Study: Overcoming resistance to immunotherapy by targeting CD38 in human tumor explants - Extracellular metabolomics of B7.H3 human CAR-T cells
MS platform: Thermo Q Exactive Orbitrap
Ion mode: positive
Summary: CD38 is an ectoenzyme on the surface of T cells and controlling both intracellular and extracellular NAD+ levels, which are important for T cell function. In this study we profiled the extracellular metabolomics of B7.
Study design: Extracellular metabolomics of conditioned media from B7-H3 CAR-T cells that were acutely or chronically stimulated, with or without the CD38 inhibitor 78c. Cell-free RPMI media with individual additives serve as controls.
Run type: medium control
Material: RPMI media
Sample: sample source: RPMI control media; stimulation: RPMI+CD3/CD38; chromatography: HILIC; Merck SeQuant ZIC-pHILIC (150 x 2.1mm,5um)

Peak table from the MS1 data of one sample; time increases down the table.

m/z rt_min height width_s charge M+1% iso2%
130.065 6.30 1.1e6 18 - - -
188.064 6.30 1.0e6 17 - - -
227.079 6.30 1.0e6 20 - - -
150.107 6.30 9.9e5 20 - - -
133.027 6.30 6.5e5 18 - - -
149.071 6.30 4.1e5 28 - - -
112.087 6.32 2.9e6 5 - - -
198.088 6.32 1.2e6 5 - - -
140.082 6.32 1.1e6 7 - - -
162.113 6.32 1.0e6 15 - - -
154.098 6.32 7.2e5 9 - - -
151.098 6.32 7.2e5 9 - - -
136.087 6.32 7.0e5 8 - - -
138.066 6.32 6.8e5 5 - - -
157.097 6.32 6.2e5 9 - - -
187.144 6.32 6.1e5 7 - - -
160.076 6.32 5.6e5 20 - - -
113.071 6.32 5.4e5 6 - - -
157.072 6.32 5.1e5 20 - - -
98.071 6.32 5.1e5 10 - - -
202.108 6.32 4.3e5 6 - - -
175.087 6.32 4.0e5 42 - - -
218.103 6.32 4.0e5 14 - - -
208.118 6.34 2.4e6 23 - - -
184.108 6.34 1.3e6 25 - - -
250.092 6.34 1.1e6 54 - - -
134.031 6.34 9.8e5 22 - - -
100.051 6.34 9.7e5 10 - - -
147.064 6.34 9.4e5 20 - - -
160.108 6.34 7.8e5 15 - - -
85.029 6.34 6.8e5 23 - - -
282.120 6.34 6.3e5 18 - - -
185.065 6.34 5.0e5 14 - - -
115.021 6.34 5.0e5 22 - - -
95.060 6.34 3.9e5 82 - - -
188.002 6.34 3.5e5 16 - - -
109.063 6.36 2.6e6 21 - - -
87.026 6.36 2.1e6 22 - - -
194.023 6.36 7.7e5 23 - - -
188.082 6.36 6.7e5 15 - - -
